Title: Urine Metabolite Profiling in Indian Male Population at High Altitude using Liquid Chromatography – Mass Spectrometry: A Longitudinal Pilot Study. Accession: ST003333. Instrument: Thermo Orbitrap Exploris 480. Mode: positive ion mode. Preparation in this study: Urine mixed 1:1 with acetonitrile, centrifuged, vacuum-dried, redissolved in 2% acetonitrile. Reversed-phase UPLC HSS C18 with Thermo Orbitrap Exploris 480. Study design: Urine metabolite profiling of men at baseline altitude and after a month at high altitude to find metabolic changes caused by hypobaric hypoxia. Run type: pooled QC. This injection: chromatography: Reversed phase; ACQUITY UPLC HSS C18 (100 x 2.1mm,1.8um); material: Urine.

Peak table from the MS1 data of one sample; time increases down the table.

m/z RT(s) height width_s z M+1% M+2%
171.113 69 1.9e7 5 1 11 -
255.095 69 1.9e7 6 1 15 -
242.052 69 1.5e7 5 - - -
172.040 69 1.4e7 5 - - -
341.048 69 9.2e6 7 - - -
319.066 69 8.1e6 7 1 16 -
271.069 69 7.9e6 6 1 19 -
332.134 69 7.3e6 5 - - -
229.149 69 6.0e6 8 - - -
227.103 69 4.7e6 23 - - -
112.039 69 4.7e6 5 - - -
411.152 69 4.4e6 4 - - -
432.188 69 3.8e6 5 - - -
343.054 69 3.6e6 5 - - -
132.048 69 3.2e6 5 - - -
369.214 69 2.8e6 16 - - -
370.155 69 2.7e6 4 - - -
344.091 69 2.7e6 10 - - -
188.014 69 2.5e6 5 - - -
317.080 70 1.2e7 5 1 16 -
138.049 70 9.7e6 4 - - -
420.198 70 7.0e6 8 1 30 -
302.098 70 6.6e6 5 - - -
159.028 70 6.6e6 4 - - -
126.055 70 3.4e6 12 - - -
303.069 70 2.9e6 6 - - -
346.172 70 2.8e6 8 - - -
143.034 70 2.6e6 7 - - -
303.119 70 2.4e6 11 - - -
119.016 71 1.9e7 4 - - -
201.087 71 1.7e7 4 - - -
121.072 71 1.5e7 25 - - -
420.125 71 8.9e6 7 1 17 -
231.134 71 7.5e6 5 - - -
110.060 71 7.1e6 5 - - -
229.032 71 6.0e6 6 - - -
244.129 71 5.4e6 5 - - -
442.107 71 4.9e6 7 - - -
230.990 71 3.9e6 5 - - -
427.176 71 3.8e6 5 - - -
169.059 71 3.4e6 9 - - -
315.178 71 3.3e6 5 - - -
440.170 71 3.2e6 6 - - -
512.155 71 2.7e6 8 - - -
318.130 71 2.4e6 21 - - -
260.124 71 2.4e6 12 - - -
240.134 72 1.8e7 4 1 12 -
147.077 72 1.7e7 7 1 5 -
121.040 72 1.6e7 8 - - -
274.104 72 1.1e7 10 1 14 -
245.096 72 1.0e7 4 1 12 -
240.095 72 8.5e6 7 - - -
132.066 72 8.4e6 8 - - -
162.058 72 7.1e6 8 - - -
173.140 72 6.2e6 4 - - -
424.091 72 5.2e6 16 - - -
387.199 72 5.0e6 9 1 15 -
168.015 72 5.0e6 4 - - -
195.077 72 3.6e6 6 - - -
352.124 72 3.6e6 5 - - -
246.134 72 3.5e6 7 - - -
226.370 72 3.3e6 17 - - -
345.141 72 3.1e6 8 - - -
374.106 72 2.7e6 5 - - -
458.081 72 2.4e6 7 - - -
218.114 73 2.3e7 7 1 10 -
127.062 73 9.9e6 5 - - -
156.102 73 8.2e6 6 - - -
425.171 73 8.1e6 6 1 17 -
159.077 73 7.8e6 8 - - -
627.182 73 4.8e6 6 1 32 -
559.181 73 4.4e6 5 - - -
256.070 73 3.8e6 8 - - -
331.173 73 3.7e6 6 - - -
115.087 73 3.6e6 13 - - -
334.113 73 3.4e6 5 - - -
270.145 73 3.2e6 5 - - -
316.103 73 2.5e6 5 - - -
150.988 73 2.4e6 5 - - -
110.035 73 2.4e6 5 - - -
190.053 74 1.9e7 6 1 8 -
170.081 74 7.5e6 6 - - -
601.276 74 7.1e6 5 2 70 -
236.122 74 6.2e6 5 - - -
180.102 74 4.7e6 8 - - -
271.093 74 3.8e6 4 - - -
142.061 74 3.6e6 5 - - -
125.107 74 3.5e6 10 - - -
145.097 74 3.4e6 5 - - -
246.020 74 3.3e6 9 - - -
469.106 74 3.0e6 6 - - -
100.076 75 2.2e7 7 - - -
209.067 75 2.1e7 9 1 4 5
463.168 75 1.6e7 5 1 22 9
210.060 75 1.3e7 8 1 8 -
246.087 75 8.0e6 5 - - -
220.129 75 7.2e6 12 - - -
387.188 75 7.0e6 6 - - -
442.208 75 5.3e6 5 - - -
259.093 75 4.4e6 13 - - -
